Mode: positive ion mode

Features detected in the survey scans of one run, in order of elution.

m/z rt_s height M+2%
277.206 736 4.9e1 -
113.021 736 2.2e1 -
145.954 736 1.8e1 -
141.964 737 4.4e1 -
839.436 737 2.2e1 -
158.007 737 2.2e1 -
130.966 737 1.4e1 -
455.192 738 2.6e1 -
434.210 739 1.6e1 -
115.967 740 2.4e1 -
186.960 740 2.2e1 -
143.964 740 3.2e1 -
111.522 740 3.2e1 -
165.989 741 1.5e1 -
703.332 741 3.3e1 -
369.142 742 1.6e1 -
117.964 744 1.4e1 -
141.984 744 2.8e1 -
336.252 744 1.7e1 -
145.956 745 1.9e1 -
113.966 746 3.0e1 -
100.513 746 4.4e1 -
115.970 748 2.6e1 -
112.523 748 1.4e1 -
184.983 748 4.0e1 -
140.999 748 2.6e1 -
113.020 748 2.4e1 -
223.984 749 1.6e1 -
539.279 750 3.0e1 -
412.191 750 2.9e1 -
113.016 750 1.6e1 -
111.524 751 4.2e1 -
337.261 751 1.6e1 -
433.216 752 2.5e1 -
149.025 752 3.8e1 -
544.294 753 3.3e1 -
301.131 753 2.2e1 -
149.029 754 4.1e1 -
279.148 756 1.6e1 -
113.016 757 3.2e1 -
241.877 757 1.8e1 -
165.989 757 1.6e1 -
143.962 758 3.4e1 -
113.968 758 3.0e1 -
112.520 758 2.6e1 -
335.241 759 2.1e1 -
243.879 760 1.8e1 -
110.024 761 2.3e1 -
158.003 761 2.2e1 -
141.963 761 4.3e1 -
182.969 762 2.6e1 -
100.015 762 1.6e1 -
143.967 764 3.8e1 -
839.436 764 1.8e1 -
112.518 765 2.4e1 -
489.234 766 4.3e1 -
110.021 766 2.2e1 -
101.075 767 1.7e1 -
128.955 767 1.6e1 -
142.995 767 1.4e1 -
141.988 768 2.6e1 -
113.972 768 2.4e1 -
433.214 768 1.5e1 -
165.982 768 1.5e1 -
223.981 769 1.7e1 -
158.962 769 4.0e1 -
182.961 769 2.6e1 -
115.969 769 2.5e1 -
184.985 770 4.5e1 -
243.882 770 2.1e1 -
140.992 770 3.3e1 -
473.128 770 1.6e1 -
335.242 771 3.4e1 -
415.195 771 1.4e1 -
839.442 772 2.3e1 -
473.235 774 3.3e1 -
186.979 774 3.0e1 -
840.431 774 1.9e1 -
531.234 774 5.1e1 -
112.522 774 2.7e1 -
548.331 774 2.1e1 -
100.018 774 1.4e1 -
158.965 775 3.3e1 -
565.161 775 2.5e1 -
263.224 775 1.8e1 -
509.257 775 6.8e1 -
223.978 775 1.5e1 -
497.274 777 2.1e1 -
158.005 777 1.8e1 -
142.999 777 1.3e1 -
110.023 778 2.4e1 -
748.372 778 1.7e1 -
546.293 779 5.4e1 -
491.247 779 3.5e1 -
546.301 780 5.8e1 -
747.374 780 3.9e1 -
622.328 780 3.2e1 -
895.438 780 5.3e1 -
711.413 780 4.3e1 -
742.414 780 2.7e1 -
115.970 780 2.5e1 -
840.433 780 1.4e1 -
113.967 781 2.4e1 -
812.397 781 2.0e1 -
531.375 782 6.7e1 -
873.446 782 3.6e1 -
145.956 782 1.9e1 -
117.963 782 1.7e1 -
839.415 782 1.7e1 -
545.348 782 7.4e1 -
465.189 782 3.8e1 -
158.962 782 2.6e1 -
743.426 782 1.6e1 -
581.284 782 1.5e1 -
139.991 783 6.0e1 -
184.984 783 5.2e1 -
890.485 783 3.2e1 -
874.463 783 2.4e1 -
112.518 783 2.1e1 -
550.378 783 2.0e1 -
140.995 783 3.0e1 -
110.023 783 2.6e1 -
531.366 784 6.2e1 -
895.416 784 6.0e1 -
890.473 785 2.3e1 -
113.969 785 2.3e1 -
154.971 786 2.0e1 -
748.377 786 1.4e1 -
546.355 786 3.5e1 -
711.402 786 3.0e1 -
101.075 786 1.8e1 -
115.968 787 2.9e1 -
491.143 788 3.2e1 -
186.976 788 2.7e1 -
549.376 788 2.3e1 -
182.964 789 3.1e1 -
417.217 789 6.7e1 -
335.244 789 2.7e1 -
353.255 790 4.6e1 -
524.267 790 2.4e1 -
457.205 791 5.6e1 -
158.961 791 2.5e1 -
338.257 792 5.4e1 -
143.964 792 4.8e1 -
263.227 792 3.0e1 -
113.967 792 2.2e1 -
491.142 793 4.0e1 -
115.970 794 2.8e1 -
243.877 795 2.6e1 -
489.153 795 1.4e1 -
545.355 795 5.3e1 -
419.248 795 2.1e1 -
338.262 796 4.9e1 -
139.991 796 6.7e1 -
457.212 796 5.2e1 -
113.019 796 3.0e1 -
925.439 797 1.3e1 -
491.140 798 5.0e1 -
263.231 798 3.8e1 -
774.433 798 2.7e1 -
137.967 798 1.6e1 -
435.228 798 5.2e1 -
779.401 798 3.9e1 -
112.522 798 3.0e1 -
223.991 799 2.1e1 -
545.348 799 5.3e1 -
436.236 800 1.5e1 -
184.984 801 5.3e1 -
243.884 802 2.4e1 -
407.178 802 1.6e1 -
141.000 802 3.3e1 -
186.982 802 2.9e1 -
182.966 803 3.8e1 -
141.984 803 3.2e1 -
243.206 803 1.3e1 -
474.239 803 2.9e1 -
165.992 803 1.7e1 -
154.968 803 1.4e1 -
158.967 804 2.2e1 -
261.214 804 4.3e1 -
336.314 804 4.2e1 -
509.259 805 6.1e1 -
101.078 805 2.2e1 -
917.454 805 1.7e1 -
339.277 806 2.1e1 -
511.214 806 1.4e1 -
223.987 807 2.0e1 -
141.962 807 2.5e1 -
1021.364 807 1.4e1 -
184.987 808 4.5e1 -
112.518 809 2.7e1 -
532.236 809 1.4e1 -
101.075 809 1.4e1 -
537.168 810 2.4e1 -
158.963 810 2.1e1 -
113.973 810 1.4e1 -
184.983 810 5.4e1 -
966.463 810 2.6e1 -
113.969 810 2.0e1 -
531.232 811 5.3e1 -
141.981 811 3.7e1 -
243.883 811 2.1e1 -
111.524 811 5.4e1 -
991.474 811 3.3e1 -
536.149 811 1.8e1 -
290.602 812 4.1e1 -
165.989 812 2.3e1 -
888.455 812 2.0e1 -
338.262 812 3.6e1 -
511.196 812 3.3e1 -
448.229 813 4.9e1 -
893.408 813 4.3e1 -
304.962 813 2.7e1 -
474.242 813 2.6e1 -
101.076 813 1.8e1 -
529.352 813 5.4e1 -
540.158 813 3.8e1 -
464.193 813 2.6e1 -
223.985 813 2.3e1 -
893.420 814 5.2e1 -
633.373 814 1.5e1 -
565.167 814 2.6e1 -
888.466 814 1.8e1 -
617.393 814 1.4e1 -
142.992 814 1.3e1 -
300.962 815 1.9e1 -
128.956 815 1.4e1 -
992.473 815 1.4e1 -
270.085 815 6.7e1 -
165.983 815 1.4e1 -
506.225 816 5.0e1 -
184.988 816 4.4e1 -
537.152 816 3.2e1 -
511.696 816 1.5e1 -
1021.390 816 2.0e1 -
711.139 816 1.5e1 -
466.241 817 6.2e1 -
302.968 817 6.2e1 -
186.978 817 2.6e1 -
270.589 817 1.6e1 -
435.235 818 3.7e1 -
917.431 818 3.2e1 -
271.092 818 2.8e1 -
543.144 818 1.3e1 -
143.963 818 5.2e1 -
302.973 818 5.0e1 -
448.219 818 3.6e1 -
537.157 818 2.6e1 -
338.268 819 2.9e1 -
290.603 819 2.7e1 -
142.994 819 1.7e1 -
113.018 820 3.0e1 -
158.964 820 1.9e1 -
540.158 820 2.1e1 -
115.969 821 3.5e1 -
491.148 822 3.6e1 -
277.207 823 5.9e1 -
263.228 823 5.6e1 -
333.122 823 3.8e1 -
139.991 824 7.8e1 -
376.303 824 2.3e1 -
110.024 824 1.9e1 -
457.207 824 5.0e1 -
140.999 824 3.8e1 -
418.228 825 3.9e1 -
482.311 825 1.6e1 -
184.986 827 6.6e1 -
111.525 827 4.3e1 -
525.345 827 4.6e1 -
100.016 827 2.0e1 -
280.249 828 2.8e1 -
115.967 828 2.7e1 -
691.358 828 1.8e1 -
143.965 829 5.3e1 -
165.986 829 1.4e1 -
182.967 829 4.6e1 -
117.963 829 1.6e1 -
337.261 830 5.2e1 -
517.349 830 2.1e1 -
143.961 831 5.1e1 -
101.074 831 3.0e1 -
241.880 831 1.9e1 -
141.000 831 3.7e1 -
142.991 831 2.2e1 -
158.961 831 1.8e1 -
284.901 831 1.7e1 -
139.990 832 7.5e1 -
100.019 833 1.5e1 -
111.523 833 5.5e1 -
186.978 833 3.7e1 -
112.520 833 3.4e1 -
115.971 833 2.7e1 -
491.137 834 3.0e1 -
243.884 835 4.2e1 -
113.020 835 3.4e1 -
245.872 835 1.9e1 -
154.971 836 1.4e1 -
182.959 836 3.5e1 -
600.370 838 1.8e1 -
141.985 838 4.1e1 -
140.993 838 3.8e1 -
616.381 839 1.5e1 -
615.368 839 2.6e1 -
115.968 839 2.3e1 -
633.378 840 2.7e1 -
491.137 840 2.5e1 -
100.017 840 2.0e1 -
145.959 841 2.7e1 -
599.363 841 3.8e1 -
101.077 841 2.4e1 -
617.366 841 2.0e1 -
184.985 842 7.4e1 -
113.022 842 2.4e1 -
186.979 842 3.6e1 -
284.899 842 2.1e1 -
143.963 843 6.3e1 -
113.019 843 3.3e1 -
411.168 843 1.6e1 -
245.221 844 3.4e1 -
491.152 844 1.9e1 -
100.513 844 6.8e1 -
353.316 844 2.2e1 -
526.395 844 1.4e1 -
355.268 845 6.0e1 -
417.217 846 6.1e1 -
245.877 846 1.8e1 -
110.021 847 1.9e1 -
243.879 847 4.2e1 -
113.970 847 1.7e1 -
452.367 848 3.7e1 -
281.234 848 2.6e1 -
109.109 848 2.0e1 -
457.203 849 2.5e1 -
332.134 849 3.4e1 -
123.121 849 1.7e1 -
243.202 850 3.7e1 -
399.289 850 1.4e1 -
435.044 850 1.3e1 -
110.023 850 1.8e1 -
101.078 851 2.0e1 -
817.353 851 1.5e1 -
223.983 851 2.6e1 -
100.015 851 1.6e1 -
617.369 852 3.1e1 -
1193.637 853 1.3e1 -
693.407 853 4.1e1 -
707.348 853 2.9e1 -
807.321 853 1.5e1 -
384.176 854 7.8e1 -
625.277 854 6.3e1 -
184.984 854 6.2e1 -
335.250 854 5.4e1 -
626.277 854 4.4e1 -
385.178 854 4.1e1 -
756.461 854 3.9e1 -
813.323 854 3.7e1 -
384.670 854 3.5e1 -
101.074 854 2.3e1 -
713.399 854 2.3e1 -
335.243 854 4.9e1 -
290.592 854 3.7e1 -
639.091 854 3.5e1 -
739.376 854 2.2e1 -
1194.600 854 2.0e1 -
466.409 854 1.5e1 -
625.799 855 3.5e1 -
145.955 855 2.0e1 -
143.961 855 5.1e1 -
270.585 855 2.7e1 -
142.997 855 1.4e1 -
561.280 855 1.3e1 -
352.302 856 5.0e1 -
542.164 856 2.8e1 -
140.998 856 4.1e1 -
452.373 856 1.8e1 -
626.786 856 1.7e1 -
246.229 856 1.6e1 -
1251.556 856 1.5e1 -
411.189 857 3.9e1 -
511.194 857 3.7e1 -
374.287 857 3.1e1 -
615.359 857 6.8e1 -
619.397 857 2.6e1 -
438.208 857 1.8e1 -
1249.563 857 1.8e1 -
893.403 858 6.4e1 -
895.403 858 5.3e1 -
573.355 858 3.4e1 -
672.379 858 5.7e1 -
313.257 858 1.8e1 -
896.392 858 1.7e1 -
206.098 858 1.6e1 -
511.694 859 2.0e1 -
592.545 859 1.6e1 -
291.599 859 2.3e1 -
271.084 860 8.0e1 -
427.229 860 1.4e1 -
687.078 860 2.0e1 -
989.405 861 2.5e1 -
513.210 861 1.8e1 -
